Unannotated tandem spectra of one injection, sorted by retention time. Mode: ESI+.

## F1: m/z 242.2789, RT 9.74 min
85.0991 (103), 135.1165 (38), 148.1164 (50), 212.2418 (58), 242.2815 (999)

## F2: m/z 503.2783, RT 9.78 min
192.1842 (352), 264.2758 (382), 311.2906 (411), 399.2348 (352), 458.2765 (382), 460.3775 (426), 500.4088 (338), 501.3082 (308), 501.3650 (999), 501.4248 (308), 501.4617 (235)

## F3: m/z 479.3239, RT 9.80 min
98.9837 (424), 116.9928 (138), 200.1546 (57), 228.2333 (81), 253.1937 (67), 267.1699 (108), 284.1177 (131), 310.8443 (54), 311.1369 (57), 381.3296 (67), 431.3446 (67), 437.3774 (67), 449.4069 (111), 476.2828 (81), 476.4073 (61), 477.4070 (71), 479.3234 (999)

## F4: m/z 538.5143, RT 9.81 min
127.1534 (87), 155.1424 (80), 166.0894 (69), 254.2474 (50), 256.2618 (50), 264.2690 (999), 265.2660 (130), 281.9636 (82), 282.2727 (216), 318.7875 (56), 479.3303 (95), 480.3403 (80), 489.7992 (48), 502.4963 (205), 510.4225 (45), 520.4514 (78), 520.5100 (798), 521.5173 (173), 536.3148 (112), 536.4326 (50), 536.5300 (52), 536.6144 (221)

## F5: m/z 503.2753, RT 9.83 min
76.9324 (306), 117.0951 (443), 201.1663 (204), 207.2190 (284), 215.1752 (250), 225.1113 (250), 296.2880 (238), 370.3483 (238), 457.2747 (738), 458.2823 (227), 464.9823 (182), 468.3233 (227), 484.6554 (340), 500.3773 (363), 501.0743 (227), 501.2310 (477), 501.3492 (999), 501.4049 (261)

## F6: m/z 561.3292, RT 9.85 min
81.0324 (59), 87.0426 (48), 120.0888 (50), 123.1205 (53), 125.0899 (75), 197.1888 (39), 213.1598 (46), 264.2384 (43), 282.2851 (78), 283.2805 (52), 284.2201 (57), 317.2889 (39), 399.2395 (44), 412.2535 (66), 457.2895 (59), 515.3090 (158), 528.4780 (41), 540.5208 (43), 559.3326 (94), 559.3870 (706), 559.5185 (124), 561.3257 (999)

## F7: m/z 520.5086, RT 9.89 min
83.0701 (68), 109.0975 (99), 110.0547 (82), 118.0782 (79), 197.1193 (68), 203.1306 (107), 205.0370 (74), 233.1606 (79), 236.2404 (74), 252.2716 (88), 264.2692 (999), 265.2689 (263), 282.2807 (249), 320.1967 (85), 321.2744 (90), 479.3181 (118), 502.3962 (79), 502.5015 (110), 517.3327 (134), 518.3265 (233), 518.4954 (68), 520.5035 (537)

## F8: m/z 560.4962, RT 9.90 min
87.0463 (263), 123.1032 (255), 124.0846 (596), 128.1059 (194), 138.8463 (170), 185.0411 (147), 209.1194 (279), 255.1609 (155), 264.2684 (465), 282.2870 (170), 310.3155 (310), 321.3076 (147), 411.2756 (271), 440.9619 (325), 458.2901 (155), 515.3148 (310), 546.5256 (155), 557.3985 (395), 557.5508 (240), 558.3884 (310), 558.4913 (209), 560.4968 (999)

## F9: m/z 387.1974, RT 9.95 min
149.0980 (94), 283.1460 (39), 321.3197 (48), 341.1954 (118), 359.2096 (50), 371.2389 (53), 385.2505 (294), 385.2957 (184), 387.1984 (999)

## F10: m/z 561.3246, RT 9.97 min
95.0871 (66), 124.0892 (68), 175.1337 (64), 214.1541 (60), 264.2649 (88), 269.1753 (68), 282.2861 (127), 299.3061 (56), 310.3005 (88), 465.2651 (74), 473.2642 (55), 513.3406 (56), 514.3463 (66), 515.3163 (70), 517.3262 (49), 518.9890 (51), 528.5118 (58), 546.5179 (181), 558.0620 (62), 559.3769 (999), 559.5211 (123), 561.3217 (612)

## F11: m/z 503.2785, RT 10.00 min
139.0739 (62), 175.0972 (57), 370.9674 (50), 399.2410 (53), 442.4259 (72), 457.1767 (50), 457.2735 (201), 479.2536 (69), 484.4533 (62), 500.3592 (62), 501.3419 (141), 503.2820 (999)

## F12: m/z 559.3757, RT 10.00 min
87.0418 (652), 89.0562 (305), 124.0792 (347), 130.0624 (278), 206.7847 (500), 215.1605 (430), 245.2229 (513), 284.2955 (333), 298.2741 (291), 319.1453 (472), 357.2104 (375), 415.1995 (347), 457.2639 (500), 515.3131 (999), 515.4883 (319), 516.3238 (416), 517.3195 (319), 538.5219 (319), 556.3568 (541), 556.4088 (791), 557.2588 (278), 557.3700 (416)

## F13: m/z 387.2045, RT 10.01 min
133.0708 (212), 265.2113 (192), 283.1216 (185), 284.1572 (137), 341.1983 (198), 342.1932 (171), 368.3917 (226), 371.2305 (137), 385.1508 (219), 385.2148 (171), 385.2600 (999), 385.2987 (274)

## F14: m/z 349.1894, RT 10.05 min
347.1654 (67), 349.1859 (999)

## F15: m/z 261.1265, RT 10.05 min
135.0743 (75), 147.0638 (53), 183.1391 (78), 261.1294 (999)

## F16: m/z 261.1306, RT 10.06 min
232.0393 (130), 261.1313 (999)

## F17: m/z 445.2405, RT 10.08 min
295.1906 (85), 347.8328 (44), 399.2411 (73), 443.3067 (156), 443.3336 (350), 443.4920 (71), 445.2413 (999)

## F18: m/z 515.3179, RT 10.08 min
130.1562 (999), 291.2655 (685), 311.2876 (457), 457.2856 (628), 457.3447 (628), 469.2859 (571), 512.5143 (485)

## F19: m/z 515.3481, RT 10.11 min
213.0086 (416), 230.1093 (645), 236.2297 (666), 309.8177 (562), 369.2185 (999), 449.2046 (458), 476.8616 (686), 489.7973 (520), 512.5078 (853), 512.8460 (479), 513.0029 (375), 513.3616 (686)

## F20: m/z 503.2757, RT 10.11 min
121.1003 (59), 203.1833 (35), 282.1451 (51), 434.1250 (54), 457.2834 (152), 458.2837 (75), 499.2857 (30), 501.3052 (51), 501.3458 (62), 501.4937 (59), 503.2831 (999)

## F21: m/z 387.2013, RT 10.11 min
135.1189 (52), 157.8912 (121), 221.1320 (57), 338.3849 (64), 341.1663 (72), 385.2588 (215), 385.2935 (116), 387.2024 (999)

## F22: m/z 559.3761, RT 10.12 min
87.0446 (717), 117.0932 (309), 146.0605 (380), 262.7864 (464), 399.2298 (239), 473.2338 (225), 473.2767 (436), 512.6810 (464), 513.3496 (281), 515.3274 (619), 515.4190 (492), 516.3237 (338), 521.2656 (309), 538.4195 (267), 539.4005 (478), 543.6074 (267), 548.4527 (239), 556.3698 (999), 557.3599 (506), 557.3989 (548), 557.4574 (830)

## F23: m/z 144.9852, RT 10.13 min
121.9657 (999), 131.9614 (179), 133.0784 (35), 144.9830 (282)

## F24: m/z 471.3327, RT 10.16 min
136.1184 (34), 217.1430 (70), 393.3086 (51), 396.3813 (42), 425.2867 (40), 461.2205 (74), 468.5615 (78), 469.1946 (53), 469.3116 (62), 469.3442 (83), 471.3292 (999)

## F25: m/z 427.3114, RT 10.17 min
117.0931 (492), 163.1126 (324), 165.0938 (352), 189.1537 (239), 425.2962 (999)

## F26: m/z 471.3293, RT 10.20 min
241.1929 (38), 303.1904 (47), 314.2753 (48), 354.1727 (31), 424.8077 (42), 430.3819 (29), 468.4915 (33), 469.2477 (33), 469.4340 (29), 471.3278 (999)

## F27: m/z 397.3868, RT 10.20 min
81.0702 (50), 93.0689 (72), 99.1132 (70), 107.0846 (52), 109.0988 (50), 121.0977 (54), 135.1159 (122), 136.1154 (56), 137.1337 (50), 139.1487 (72), 149.1320 (93), 161.1362 (103), 212.8906 (114), 215.1702 (89), 233.2116 (52), 243.2087 (54), 244.1409 (45), 255.2144 (45), 313.2892 (60), 315.3127 (64), 395.3735 (72), 397.3832 (999)

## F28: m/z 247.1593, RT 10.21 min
124.0867 (999), 148.0836 (108), 165.1157 (54), 184.2101 (68)

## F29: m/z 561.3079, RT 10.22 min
133.0849 (46), 146.9085 (24), 262.2549 (24), 282.2722 (29), 305.2597 (33), 333.2801 (24), 442.4010 (42), 515.3378 (75), 517.3126 (36), 555.1265 (26), 558.3956 (39), 559.3215 (35), 559.3831 (999), 559.5226 (111)

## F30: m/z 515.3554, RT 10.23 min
250.2495 (34), 256.2629 (69), 469.3286 (65), 492.9817 (29), 513.3403 (49), 513.5259 (96), 515.3565 (999)

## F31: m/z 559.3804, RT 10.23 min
87.0457 (101), 156.0608 (47), 165.0518 (45), 200.9567 (49), 233.1752 (47), 261.1570 (51), 279.1744 (66), 329.1468 (41), 461.3893 (77), 470.3100 (51), 512.3425 (47), 515.3182 (129), 516.3250 (41), 523.8573 (71), 541.3743 (43), 544.3462 (43), 556.3467 (54), 556.3790 (45), 556.4297 (62), 557.3697 (71), 557.5084 (111), 559.3823 (999)

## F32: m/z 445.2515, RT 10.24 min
111.1151 (132), 123.1137 (264), 237.1497 (187), 307.2988 (132), 341.1908 (153), 387.1932 (173), 399.2086 (173), 399.2405 (146), 400.2450 (250), 439.9751 (139), 443.0141 (118), 443.1863 (173), 443.2488 (160), 443.3075 (999)

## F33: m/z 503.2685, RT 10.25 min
167.0990 (483), 176.9625 (644), 178.9816 (371), 311.2937 (693), 360.0642 (274), 399.2393 (999), 417.2098 (371), 457.2321 (371), 457.2718 (500), 458.2329 (306), 458.2577 (548), 459.3403 (371), 500.2939 (548), 501.2074 (467), 501.3836 (403)

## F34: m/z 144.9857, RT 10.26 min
103.9536 (108), 121.9444 (47), 121.9656 (999), 131.9614 (229)

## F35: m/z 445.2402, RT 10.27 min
133.0900 (94), 383.2284 (51), 400.8562 (46), 401.2257 (41), 429.3643 (48), 441.9164 (48), 443.2973 (269), 443.3446 (294), 445.2429 (999)

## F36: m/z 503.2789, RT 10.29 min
165.0927 (40), 185.0095 (42), 256.2440 (44), 275.1944 (56), 438.2026 (52), 457.2569 (32), 457.2805 (42), 458.2942 (36), 471.7016 (64), 501.3748 (166), 501.4925 (34), 503.2806 (999)

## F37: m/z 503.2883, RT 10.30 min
165.9223 (36), 371.8413 (32), 437.2433 (27), 454.3914 (50), 457.2982 (39), 458.2722 (40), 500.3145 (29), 500.3570 (37), 501.2542 (32), 501.2958 (79), 501.3762 (74), 501.4221 (32), 503.2838 (999)

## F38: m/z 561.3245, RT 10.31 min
203.1326 (50), 205.0861 (34), 265.2331 (58), 282.2729 (36), 285.1342 (32), 294.2074 (58), 310.3071 (32), 330.8469 (39), 407.0474 (29), 429.3000 (49), 445.3999 (44), 457.2849 (39), 469.3212 (29), 515.3187 (135), 531.5751 (41), 558.3648 (41), 559.3136 (34), 559.3743 (654), 559.4394 (42), 559.5052 (78), 559.6413 (28), 561.3239 (999)

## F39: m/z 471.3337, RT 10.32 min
111.0444 (99), 162.9953 (84), 185.1139 (87), 200.9479 (57), 261.0999 (69), 353.2744 (72), 381.8084 (75), 423.2840 (69), 468.2545 (84), 468.5374 (135), 471.3268 (999)

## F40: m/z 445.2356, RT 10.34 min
133.0846 (68), 177.1114 (40), 271.1137 (42), 331.2151 (44), 341.1954 (66), 353.2362 (54), 390.7031 (44), 443.2178 (74), 443.2968 (240), 445.2401 (999)

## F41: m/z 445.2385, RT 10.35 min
302.8228 (41), 335.2343 (36), 341.1914 (73), 342.2030 (38), 353.1665 (57), 353.6736 (91), 357.1958 (36), 359.0327 (82), 371.2299 (57), 389.7190 (48), 399.2383 (79), 400.2402 (86), 411.0158 (45), 443.2390 (47), 443.2971 (236), 443.3335 (59), 445.2382 (999)

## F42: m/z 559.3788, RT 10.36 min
100.9006 (93), 121.1014 (59), 315.0128 (90), 378.3658 (53), 419.1576 (87), 457.2748 (213), 515.3178 (179), 536.3548 (77), 543.3537 (65), 556.4183 (179), 557.4005 (102), 557.4460 (124), 559.3821 (999)

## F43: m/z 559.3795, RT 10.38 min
87.0421 (195), 147.1113 (64), 149.1331 (68), 159.1351 (54), 167.0996 (76), 179.0815 (54), 253.1071 (64), 261.1670 (46), 282.3180 (90), 327.7557 (51), 371.2354 (54), 399.2373 (61), 420.3982 (64), 457.2794 (117), 495.3425 (59), 515.3242 (98), 556.3767 (73), 557.1616 (88), 557.3510 (107), 557.4136 (166), 557.4886 (61), 559.3799 (999)

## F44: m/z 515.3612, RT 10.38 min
97.0283 (63), 258.2556 (52), 314.2747 (46), 387.0387 (36), 411.2955 (43), 445.2465 (59), 467.3474 (36), 469.3069 (41), 478.0085 (39), 512.5044 (48), 513.3655 (39), 515.3552 (999)

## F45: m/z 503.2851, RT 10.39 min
133.0814 (50), 178.9860 (86), 250.9709 (61), 299.2544 (47), 353.2292 (67), 399.2210 (94), 411.2798 (100), 415.2099 (61), 429.3024 (72), 434.9690 (53), 443.2310 (61), 457.2839 (142), 500.3254 (44), 501.3455 (58), 503.2857 (999)

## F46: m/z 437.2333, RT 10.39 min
98.9831 (999), 267.1721 (50), 268.9698 (101), 310.8086 (82), 422.3586 (82), 435.1850 (53), 435.2110 (63), 435.2613 (75), 435.2983 (50), 435.3584 (66), 437.2391 (635)

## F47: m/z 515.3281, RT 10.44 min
283.2610 (860), 512.3931 (472), 512.5046 (999), 513.0622 (472), 513.4382 (804), 513.5253 (527)

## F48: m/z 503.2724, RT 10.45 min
170.0819 (387), 201.0735 (250), 265.2065 (400), 399.2263 (325), 425.2404 (475), 438.2371 (337), 457.2729 (350), 458.2798 (262), 458.3076 (387), 462.3319 (212), 487.1120 (200), 500.3538 (337), 501.3013 (449), 501.3474 (999)

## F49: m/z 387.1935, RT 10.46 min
175.1437 (61), 264.8778 (55), 283.1540 (87), 288.2045 (90), 341.1864 (157), 385.2549 (283), 385.2963 (241), 387.1980 (999)

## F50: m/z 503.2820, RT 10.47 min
81.0704 (36), 90.9764 (55), 353.2295 (29), 400.2541 (53), 447.2990 (55), 456.8640 (36), 457.2785 (62), 458.2784 (35), 460.9688 (40), 500.3908 (29), 500.6646 (42), 501.0709 (42), 501.3006 (127), 501.3445 (158), 503.2796 (999)

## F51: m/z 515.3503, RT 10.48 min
174.9858 (57), 176.0723 (54), 197.2095 (68), 283.2558 (66), 353.0695 (50), 399.3359 (48), 408.7888 (52), 411.2676 (41), 412.2828 (48), 427.2799 (50), 470.3159 (59), 489.8031 (50), 512.3545 (70), 512.4161 (77), 512.5129 (131), 513.2143 (59), 513.3703 (45), 513.4889 (48), 515.3537 (999)

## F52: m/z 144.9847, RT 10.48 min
121.9647 (999), 131.9630 (111)

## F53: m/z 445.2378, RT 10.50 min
233.1687 (54), 301.2351 (43), 383.1635 (70), 399.2006 (37), 399.2388 (39), 400.2364 (37), 442.2970 (66), 443.2573 (39), 443.3023 (213), 445.2423 (999)

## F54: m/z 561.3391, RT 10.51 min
181.0784 (21), 310.3076 (29), 399.1590 (27), 458.9927 (25), 515.3140 (23), 516.3240 (25), 551.7677 (21), 557.5568 (29), 559.3006 (29), 559.3864 (319), 559.5182 (999), 559.8284 (27)

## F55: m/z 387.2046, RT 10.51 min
319.1644 (326), 341.1940 (803), 342.2042 (358), 343.1867 (228), 385.2575 (999)

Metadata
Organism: Homo sapiens
MS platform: maXis
Study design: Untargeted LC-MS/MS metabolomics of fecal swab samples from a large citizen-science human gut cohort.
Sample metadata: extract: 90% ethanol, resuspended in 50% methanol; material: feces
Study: AmericanGut3K dataset
MassIVE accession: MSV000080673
